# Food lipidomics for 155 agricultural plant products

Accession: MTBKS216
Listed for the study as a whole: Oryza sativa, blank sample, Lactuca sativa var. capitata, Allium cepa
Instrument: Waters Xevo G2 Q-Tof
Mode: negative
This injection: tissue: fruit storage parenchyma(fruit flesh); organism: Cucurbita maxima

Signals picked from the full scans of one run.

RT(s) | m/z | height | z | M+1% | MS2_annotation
10 | 210.951 | 9.6e2 | - | - |
13 | 377.087 | 8.2e3 | - | - |
13 | 404.107 | 4.9e3 | - | - |
13 | 379.084 | 3.3e3 | - | - |
13 | 180.924 | 1.5e3 | - | - |
14 | 683.226 | 2.0e3 | - | - |
15 | 341.109 | 5.5e4 | 1 | 15 |
15 | 179.057 | 1.3e4 | - | - |
15 | 113.025 | 7.6e3 | - | - |
15 | 387.115 | 6.2e3 | - | - |
15 | 161.047 | 3.4e3 | - | - |
15 | 131.035 | 1.6e3 | - | - |
15 | 119.033 | 1.1e3 | - | - |
15 | 409.096 | 1.1e3 | - | - |
15 | 447.153 | 8.8e2 | - | - |
16 | 173.010 | 6.9e3 | - | - |
16 | 101.025 | 5.4e3 | - | - |
16 | 142.999 | 5.2e3 | - | - |
16 | 143.035 | 4.2e3 | - | - |
16 | 112.988 | 3.9e3 | - | - |
16 | 129.020 | 1.1e3 | - | - |
16 | 149.046 | 8.9e2 | - | - |
16 | 432.196 | 7.3e2 | - | - |
18 | 367.106 | 1.7e4 | 1 | 18 |
18 | 381.189 | 1.0e3 | - | - |
19 | 377.086 | 7.6e3 | - | - |
19 | 215.035 | 1.5e3 | - | - |
20 | 176.844 | 2.1e3 | - | - |
21 | 180.841 | 1.3e3 | - | - |
21 | 182.920 | 8.7e2 | - | - |
21 | 210.948 | 7.1e2 | - | - |
22 | 160.845 | 7.6e2 | - | - |
23 | 210.950 | 1.0e3 | - | - |
24 | 232.763 | 8.4e2 | - | - |
24 | 132.870 | 7.8e2 | - | - |
24 | 180.924 | 2.0e3 | - | - |
24 | 134.866 | 1.6e3 | - | - |
24 | 182.922 | 1.5e3 | - | - |
24 | 132.869 | 9.1e2 | - | - |
25 | 206.973 | 8.3e2 | - | - |
25 | 146.938 | 8.3e2 | - | - |
26 | 180.837 | 9.1e2 | - | - |
27 | 210.952 | 1.0e3 | - | - |
29 | 160.843 | 9.9e2 | - | - |
32 | 134.866 | 7.6e2 | - | - |
34 | 187.860 | 8.1e2 | - | - |
35 | 210.953 | 1.4e3 | - | - |
35 | 180.840 | 9.5e2 | - | - |
36 | 134.862 | 7.2e2 | - | - |
37 | 132.866 | 7.3e2 | - | - |
38 | 134.865 | 8.2e2 | - | - |
40 | 109.042 | 8.3e2 | - | - |
41 | 210.950 | 9.1e2 | - | - |
42 | 160.843 | 9.1e2 | - | - |
42 | 162.839 | 8.3e2 | - | - |
44 | 180.922 | 9.4e2 | - | - |
45 | 187.863 | 9.4e2 | - | - |
46 | 134.866 | 8.9e2 | - | - |
47 | 180.841 | 8.6e2 | - | - |
47 | 160.842 | 7.8e2 | - | - |
48 | 322.720 | 7.4e2 | - | - |
48 | 162.839 | 1.3e3 | - | - |
49 | 134.864 | 8.5e2 | - | - |
50 | 180.925 | 8.6e2 | - | - |
53 | 189.861 | 9.0e2 | - | - |
53 | 109.039 | 8.0e2 | - | - |
55 | 187.862 | 8.0e2 | - | - |
56 | 109.041 | 8.4e2 | - | - |
56 | 180.840 | 1.3e3 | - | - |
58 | 109.039 | 7.4e2 | - | - |
58 | 176.842 | 1.1e3 | - | - |
60 | 669.446 | 7.2e2 | - | - |
62 | 187.861 | 8.1e2 | - | - |
64 | 162.839 | 7.1e2 | - | - |
67 | 132.869 | 7.0e2 | - | - |
67 | 162.837 | 8.8e2 | - | - |
67 | 160.841 | 7.5e2 | - | - |
79 | 210.952 | 9.0e2 | - | - |
82 | 187.859 | 9.8e2 | - | - |
82 | 141.866 | 8.2e2 | - | - |
83 | 187.862 | 7.8e2 | - | - |
85 | 180.839 | 1.1e3 | - | - |
85 | 187.861 | 7.3e2 | - | - |
86 | 160.841 | 1.4e3 | - | - |
90 | 141.866 | 8.6e2 | - | - |
90 | 180.840 | 8.8e2 | - | - |
91 | 162.841 | 8.4e2 | - | - |
94 | 162.838 | 1.0e3 | - | - |
95 | 180.842 | 7.5e2 | - | - |
98 | 180.837 | 9.3e2 | - | - |
100 | 109.041 | 7.2e2 | - | - |
102 | 180.839 | 1.4e3 | - | - |
104 | 160.842 | 7.3e2 | - | - |
105 | 141.866 | 7.2e2 | - | - |
107 | 485.283 | 1.4e4 | - | - |
110 | 162.839 | 1.0e3 | - | - |
111 | 613.233 | 1.3e3 | 1 | 53 |
112 | 160.844 | 7.8e2 | - | - |
112 | 141.870 | 9.3e2 | - | - |
113 | 176.843 | 1.9e3 | - | - |
114 | 160.840 | 7.4e2 | - | - |
114 | 178.842 | 2.3e3 | - | - |
114 | 452.278 | 1.9e3 | - | - |
115 | 540.328 | 1.3e3 | 1 | 46 |
118 | 669.441 | 9.1e2 | - | - |
120 | 187.861 | 1.0e3 | - | - |
122 | 109.040 | 9.9e2 | - | - |
122 | 189.858 | 7.8e2 | - | - |
124 | 160.843 | 9.6e2 | - | - |
125 | 160.845 | 8.3e2 | - | - |
125 | 162.837 | 7.3e2 | - | - |
129 | 610.375 | 1.5e4 | 1 | 35 |
129 | 493.295 | 1.2e3 | 1 | 31 |
130 | 550.354 | 1.3e3 | 1 | 38 |
131 | 600.341 | 9.2e2 | 1 | 39 |
131 | 662.341 | 9.7e2 | - | - |
133 | 219.849 | 7.2e2 | - | - |
135 | 187.862 | 9.2e2 | - | - |
137 | 669.451 | 7.5e2 | - | - |
138 | 160.844 | 1.2e3 | - | - |
139 | 162.840 | 9.2e2 | - | - |
139 | 178.845 | 1.9e3 | - | - |
140 | 610.367 | 9.3e2 | - | - |
140 | 669.458 | 7.2e2 | - | - |
141 | 277.219 | 1.4e3 | 1 | 13 |
142 | 669.451 | 7.8e2 | - | - |
143 | 176.845 | 1.5e3 | - | - |
145 | 178.843 | 2.4e3 | - | - |
153 | 187.862 | 8.0e2 | - | - |
153 | 669.457 | 9.2e2 | - | - |
153 | 189.860 | 7.0e2 | - | - |
154 | 669.449 | 8.1e2 | - | - |
155 | 160.843 | 1.2e3 | - | - |
155 | 691.437 | 7.6e2 | - | - |
156 | 219.847 | 7.3e2 | - | - |
157 | 320.724 | 9.4e2 | - | - |
160 | 279.233 | 7.6e2 | - | - |
160 | 189.863 | 7.2e2 | - | - |
160 | 109.041 | 7.9e2 | - | - |
161 | 197.809 | 1.4e3 | - | - |
162 | 669.451 | 1.1e3 | - | - |
162 | 671.465 | 9.7e2 | - | - |
169 | 176.844 | 1.5e3 | - | - |
172 | 671.469 | 8.0e2 | - | - |
173 | 255.234 | 1.3e3 | 1 | 16 |
173 | 219.846 | 7.3e2 | - | - |
177 | 180.841 | 1.6e3 | - | - |
184 | 109.039 | 9.0e2 | - | - |
185 | 162.842 | 9.1e2 | - | - |
187 | 195.811 | 1.1e3 | - | - |
187 | 609.392 | 1.3e3 | - | - |
187 | 619.423 | 4.2e3 | 1 | 47 |
189 | 197.808 | 1.2e3 | - | - |
191 | 199.804 | 7.9e2 | - | - |
192 | 837.485 | 3.2e3 | 1 | 70 |
192 | 160.840 | 9.7e2 | - | - |
192 | 162.837 | 8.8e2 | - | - |
192 | 693.441 | 7.8e2 | - | - |
192 | 607.423 | 2.8e3 | - | - |
192 | 176.842 | 1.8e3 | - | - |
192 | 853.488 | 1.6e3 | 1 | 74 |
192 | 219.846 | 1.1e3 | - | - |
192 | 691.437 | 9.3e2 | - | - |
192 | 597.392 | 7.2e2 | - | - |
193 | 669.451 | 1.7e3 | - | - |
193 | 834.549 | 1.3e3 | 1 | 48 |
193 | 608.427 | 1.2e3 | - | - |
195 | 619.422 | 1.2e4 | 1 | 38 |
195 | 610.392 | 1.6e3 | - | - |
195 | 1306.697 | 9.1e2 | 1 | 18 |
195 | 609.393 | 3.8e3 | 1 | 31 |
196 | 1259.679 | 1.2e3 | - | - |
198 | 670.454 | 8.2e2 | - | - |
198 | 736.487 | 1.0e3 | 1 | 46 |
198 | 197.808 | 9.9e2 | - | - |
198 | 691.430 | 9.1e2 | - | - |
198 | 671.471 | 8.7e2 | - | - |
200 | 283.263 | 1.6e3 | - | - |
200 | 621.438 | 2.4e4 | 1 | 44 |
200 | 1195.601 | 1.2e3 | - | - |
200 | 638.428 | 7.3e2 | 1 | 44 |
201 | 1143.633 | 1.2e4 | 1 | 60 |
201 | 611.409 | 5.6e3 | 1 | 54 |
201 | 1097.632 | 3.3e3 | 1 | 69 |
201 | 1133.605 | 2.4e3 | 1 | 83 |
201 | 1136.604 | 8.2e2 | - | - |
202 | 839.501 | 7.8e3 | 1 | 32 |
204 | 855.504 | 2.1e3 | 1 | 56 |
204 | 197.807 | 8.3e2 | - | - |
205 | 176.842 | 1.6e3 | - | - |
205 | 1359.674 | 9.7e2 | - | - |
206 | 1307.705 | 3.3e3 | 1 | 72 |
206 | 1297.679 | 1.5e3 | 1 | 83 |
206 | 1261.700 | 2.2e3 | 1 | 80 |
207 | 738.510 | 1.1e3 | 1 | 42 |
208 | 176.845 | 1.4e3 | - | - |
209 | 705.454 | 3.0e3 | 1 | 53 |
209 | 971.551 | 2.3e3 | - | - |
209 | 998.579 | 1.6e3 | - | - |
209 | 1033.544 | 1.6e3 | 1 | 68 |
209 | 973.552 | 1.2e3 | - | - |
210 | 815.501 | 6.0e4 | 1 | 48 |
210 | 981.581 | 2.9e4 | 1 | 58 |
210 | 935.578 | 5.0e3 | 1 | 66 |
210 | 180.838 | 1.2e3 | - | - |
212 | 831.505 | 5.2e4 | 1 | 50 | C43H77O13P [M-H]-
212 | 1145.650 | 1.3e4 | 1 | 56 |
212 | 841.518 | 8.5e3 | - | - |
212 | 1099.646 | 3.4e3 | - | - |
214 | 1136.621 | 8.7e2 | - | - |
215 | 791.500 | 1.4e3 | - | - |
216 | 822.530 | 1.5e4 | 1 | 51 |
216 | 807.503 | 8.9e2 | - | - |
218 | 743.490 | 3.6e4 | 1 | 47 | C40H73O10P [M-H]-
218 | 734.478 | 8.6e3 | 1 | 52 |
218 | 812.497 | 1.0e3 | 1 | 61 |
218 | 1490.004 | 8.0e2 | - | - |
219 | 707.467 | 5.7e3 | - | - |
220 | 817.515 | 4.1e4 | 1 | 50 |
220 | 1121.651 | 2.5e3 | 1 | 69 |
220 | 820.521 | 2.3e3 | - | - |
221 | 983.598 | 3.2e4 | 1 | 55 |
221 | 937.593 | 5.6e3 | 1 | 47 |
221 | 178.842 | 2.6e3 | - | - |
221 | 1035.560 | 1.3e3 | - | - |
222 | 833.520 | 4.4e4 | 1 | 41 | C43H79O13P [M-H]-
222 | 1101.661 | 1.9e3 | - | - |
224 | 1147.668 | 6.3e3 | 1 | 57 |
224 | 176.844 | 1.5e3 | - | - |
224 | 1138.642 | 7.2e2 | - | - |
225 | 819.527 | 4.8e4 | 1 | 49 |
225 | 759.546 | 1.5e4 | - | - |
225 | 776.534 | 3.2e3 | - | - |
225 | 749.522 | 2.9e3 | - | - |
227 | 824.544 | 1.9e4 | 1 | 49 | C44H78NO8P [M+HCOO]-
227 | 745.503 | 1.7e4 | - | - | C40H75O10P [M-H]-
227 | 843.530 | 2.3e3 | - | - |
229 | 736.494 | 1.5e4 | - | - | C41H72NO8P [M-H]-
229 | 683.467 | 1.5e4 | 1 | 43 | C38H69O8P [M-H]-
229 | 766.517 | 4.6e3 | - | - |
229 | 859.540 | 3.1e3 | 1 | 56 |
231 | 959.592 | 2.5e4 | - | - |
231 | 961.597 | 4.5e3 | - | - |
231 | 709.480 | 3.5e3 | 1 | 42 |
231 | 976.580 | 2.4e3 | - | - |
231 | 1123.661 | 1.6e3 | - | - |
233 | 985.606 | 2.2e4 | 1 | 63 |
233 | 835.529 | 7.7e3 | - | - | C43H81O13P [M-H]-
233 | 742.542 | 3.6e3 | - | - |
233 | 939.603 | 3.2e3 | - | - |
233 | 1002.590 | 1.3e3 | - | - |
235 | 721.501 | 2.0e4 | 1 | 41 |
237 | 800.541 | 3.9e4 | 1 | 48 | C42H78NO8P [M+HCOO]-
237 | 383.353 | 3.2e3 | - | - |
238 | 712.489 | 5.1e4 | 1 | 48 | C39H72NO8P [M-H]-
238 | 821.538 | 3.6e4 | - | - |
238 | 1489.023 | 4.2e3 | 1 | 75 |
238 | 811.509 | 2.6e3 | 1 | 54 |
238 | 838.529 | 2.4e3 | - | - |
238 | 845.541 | 7.4e2 | - | - |
240 | 826.558 | 1.5e4 | 1 | 44 |
240 | 747.515 | 1.3e4 | 1 | 53 |
240 | 685.477 | 1.2e4 | 1 | 43 |
242 | 738.505 | 1.2e4 | 1 | 48 | C41H74NO8P [M-H]-
242 | 861.552 | 2.2e3 | - | - |
242 | 768.530 | 7.4e2 | - | - |
244 | 961.609 | 1.7e4 | 1 | 55 |
244 | 915.601 | 2.1e3 | 1 | 60 |
244 | 951.584 | 1.9e3 | - | - |
244 | 711.495 | 1.7e3 | - | - |
244 | 978.596 | 1.5e3 | - | - |
245 | 987.626 | 3.7e3 | 1 | 56 |
245 | 688.499 | 1.4e3 | - | - |
246 | 776.536 | 1.3e3 | - | - |
248 | 797.540 | 3.2e4 | 1 | 52 |
248 | 787.511 | 6.2e3 | 1 | 46 |
248 | 814.532 | 5.2e3 | 1 | 38 |
248 | 792.524 | 9.3e2 | - | - |
249 | 1467.047 | 2.8e3 | - | - |
249 | 742.536 | 7.8e2 | - | - |
250 | 802.559 | 3.3e4 | 1 | 45 |
250 | 717.509 | 1.0e3 | - | - |
252 | 714.508 | 5.8e4 | 1 | 44 | C39H74NO8P [M-H]-
252 | 823.556 | 1.9e4 | 1 | 64 |
252 | 1493.057 | 3.9e3 | 1 | 106 |
252 | 813.530 | 3.3e3 | - | - |
252 | 1430.017 | 2.8e3 | 1 | 84 |
252 | 840.543 | 2.7e3 | 1 | 59 |
252 | 1472.066 | 1.7e3 | 1 | 122 |
255 | 828.575 | 8.4e3 | 1 | 48 |
255 | 740.521 | 7.9e3 | - | - | C41H76NO8P [M-H]-
255 | 687.492 | 3.1e3 | 1 | 54 |
255 | 742.526 | 2.1e3 | - | - |
255 | 770.552 | 9.0e2 | - | - |
257 | 854.521 | 7.6e2 | - | - |
258 | 749.534 | 5.2e3 | 1 | 51 |
258 | 176.845 | 2.0e3 | - | - |
258 | 963.622 | 1.4e3 | - | - |
260 | 880.536 | 7.9e2 | - | - |
260 | 669.456 | 8.0e2 | - | - |
260 | 713.505 | 7.6e2 | - | - |
262 | 816.547 | 4.7e3 | - | - |
262 | 818.548 | 1.1e3 | - | - |
262 | 799.558 | 3.6e4 | 1 | 46 |
262 | 789.526 | 6.7e3 | 1 | 59 |
262 | 816.551 | 5.4e3 | - | - |
262 | 851.520 | 2.0e3 | 1 | 64 |
263 | 838.566 | 1.3e3 | 1 | 37 |
263 | 753.555 | 1.1e3 | - | - |
265 | 989.639 | 4.2e3 | 1 | 58 |
266 | 990.641 | 2.0e3 | 1 | 49 |
266 | 979.608 | 7.8e2 | - | - |
267 | 716.524 | 2.1e4 | 1 | 43 | C39H76NO8P [M-H]-
267 | 825.574 | 6.7e3 | 1 | 60 |
267 | 952.511 | 1.2e3 | 1 | 53 |
267 | 951.512 | 1.1e3 | - | - |
268 | 1476.094 | 1.2e3 | 1 | 54 |
269 | 804.575 | 1.9e4 | 1 | 50 |
269 | 784.547 | 1.7e3 | - | - |
269 | 744.551 | 8.2e2 | 1 | 49 |
270 | 856.546 | 8.5e2 | 1 | 63 |
270 | 671.472 | 7.7e2 | 1 | 55 |
271 | 794.545 | 1.3e3 | - | - |
272 | 828.581 | 1.6e3 | - | - |
272 | 843.576 | 9.9e2 | - | - |
273 | 815.547 | 2.2e3 | - | - |
273 | 180.843 | 9.0e2 | - | - |
275 | 742.539 | 4.5e3 | 1 | 40 |
277 | 670.460 | 7.3e2 | - | - |
277 | 830.593 | 7.4e3 | 1 | 48 | C44H84NO8P [M+HCOO]-
278 | 695.471 | 1.0e3 | - | - |
278 | 820.563 | 1.1e3 | - | - |
279 | 832.598 | 9.9e2 | 1 | 26 |
279 | 581.528 | 6.1e3 | 1 | 36 |
279 | 801.574 | 3.8e3 | - | - |
279 | 693.448 | 9.0e2 | - | - |
280 | 818.568 | 1.2e3 | - | - |
280 | 573.492 | 8.7e2 | 1 | 42 |
280 | 598.520 | 2.3e3 | 1 | 35 |
280 | 791.543 | 1.7e3 | 1 | 54 |
280 | 803.569 | 1.5e3 | - | - |
280 | 742.537 | 8.9e2 | - | - |
280 | 571.497 | 1.4e3 | - | - |
281 | 856.551 | 1.1e3 | - | - |
281 | 693.442 | 8.7e2 | - | - |
282 | 178.840 | 2.6e3 | - | - |
282 | 821.569 | 9.8e2 | - | - |
284 | 109.040 | 1.0e3 | - | - |
284 | 195.812 | 8.6e2 | - | - |
284 | 180.839 | 1.2e3 | - | - |
284 | 197.810 | 9.5e2 | - | - |
284 | 802.562 | 1.1e3 | - | - |
285 | 195.809 | 9.3e2 | - | - |
286 | 852.610 | 7.4e2 | - | - |
286 | 768.557 | 1.3e3 | 1 | 42 |
286 | 818.574 | 1.2e3 | - | - |
286 | 817.560 | 2.4e3 | - | - |
286 | 692.440 | 9.5e2 | - | - |
287 | 860.641 | 2.0e3 | 1 | 81 |
287 | 877.629 | 7.6e2 | - | - |
287 | 805.583 | 7.0e2 | - | - |
287 | 827.591 | 6.8e3 | 1 | 52 |
287 | 860.650 | 2.6e3 | 1 | 64 |
287 | 850.623 | 2.0e3 | 1 | 57 |
287 | 844.578 | 1.6e3 | 1 | 36 |
287 | 814.645 | 1.0e3 | 1 | 72 |
287 | 853.612 | 7.2e2 | - | - |
288 | 880.551 | 8.0e2 | 1 | 51 |
288 | 879.558 | 7.8e2 | - | - |
290 | 197.808 | 1.1e3 | - | - |
290 | 695.459 | 8.1e2 | - | - |
290 | 691.436 | 1.4e3 | - | - |
291 | 693.450 | 1.1e3 | 1 | 32 |
291 | 827.579 | 1.5e3 | - | - |
291 | 840.580 | 8.8e2 | - | - |
292 | 744.559 | 1.1e3 | - | - |
293 | 195.810 | 8.2e2 | - | - |
293 | 802.556 | 1.0e3 | - | - |
293 | 856.613 | 7.2e2 | - | - |
294 | 671.466 | 1.4e3 | 1 | 47 |
294 | 840.572 | 1.1e3 | - | - |
294 | 693.443 | 7.9e2 | - | - |
295 | 180.838 | 8.1e2 | - | - |
295 | 833.603 | 7.9e2 | - | - |
295 | 670.455 | 1.1e3 | - | - |
297 | 671.470 | 9.7e2 | - | - |
297 | 195.813 | 7.8e2 | - | - |
297 | 800.549 | 7.2e2 | - | - |
297 | 180.840 | 1.3e3 | - | - |
297 | 832.608 | 2.0e3 | - | - |
298 | 841.575 | 7.2e2 | - | - |
299 | 691.438 | 1.3e3 | - | - |
299 | 693.442 | 1.2e3 | - | - |
299 | 804.579 | 1.1e3 | - | - |
299 | 671.467 | 1.0e3 | 1 | 39 |
299 | 782.567 | 1.0e3 | 1 | 56 |
300 | 803.584 | 1.3e3 | - | - |
300 | 874.662 | 2.0e3 | 1 | 59 |
300 | 795.528 | 7.5e2 | - | - |
300 | 804.589 | 1.3e3 | - | - |
